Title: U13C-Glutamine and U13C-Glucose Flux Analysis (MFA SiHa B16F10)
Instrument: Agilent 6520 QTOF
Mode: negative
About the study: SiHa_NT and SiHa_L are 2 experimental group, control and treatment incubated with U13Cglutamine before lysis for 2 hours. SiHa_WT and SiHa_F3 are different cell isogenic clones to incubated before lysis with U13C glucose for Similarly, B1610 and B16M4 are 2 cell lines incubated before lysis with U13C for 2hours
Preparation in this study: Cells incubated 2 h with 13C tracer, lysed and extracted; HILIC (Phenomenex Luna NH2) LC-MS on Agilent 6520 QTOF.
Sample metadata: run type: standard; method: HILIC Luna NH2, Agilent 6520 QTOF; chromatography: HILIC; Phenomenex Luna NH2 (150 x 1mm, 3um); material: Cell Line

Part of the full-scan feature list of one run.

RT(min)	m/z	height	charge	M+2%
0.45	263.006	2.3e3	-	-
0.62	211.077	1.9e3	-	-
0.67	417.073	1.3e4	1	-
0.67	435.082	4.4e3	-	-
0.67	329.090	2.2e3	-	-
0.75	233.046	2.0e3	-	-
1.00	465.160	1.8e3	-	-
1.18	258.921	2.1e3	-	-
1.32	465.162	1.8e3	-	-
1.35	258.922	1.8e3	-	-
1.45	406.159	1.8e3	-	-
1.50	210.930	1.8e3	-	-
1.58	258.920	2.2e3	-	-
1.75	211.077	2.2e3	-	-
1.90	249.035	2.4e3	-	-
1.90	141.017	2.1e3	-	-
1.90	304.063	1.8e3	-	-
1.92	325.022	3.4e3	-	-
1.92	345.091	2.7e3	-	-
1.93	275.107	2.3e3	-	-
1.97	247.044	5.1e3	1	-
1.97	253.021	2.3e3	1	-
1.98	433.296	1.8e3	-	-
2.00	274.054	2.2e3	-	-
2.02	156.947	1.8e3	-	-
2.03	249.038	2.5e3	-	-
2.20	416.269	1.9e3	-	-
2.23	417.073	1.9e3	1	-
2.27	242.176	3.2e3	-	-
2.30	150.934	2.5e3	-	-
2.30	152.931	2.2e3	-	-
2.35	157.123	4.0e3	1	-
2.35	308.295	2.2e3	-	-
2.37	336.327	4.0e4	1	4
2.38	366.337	4.2e3	-	-
2.38	356.334	1.9e3	-	-
2.40	402.326	1.9e3	-	-
2.42	426.358	6.8e3	1	15
2.43	701.589	1.0e4	1	23
2.43	401.327	3.7e3	-	-
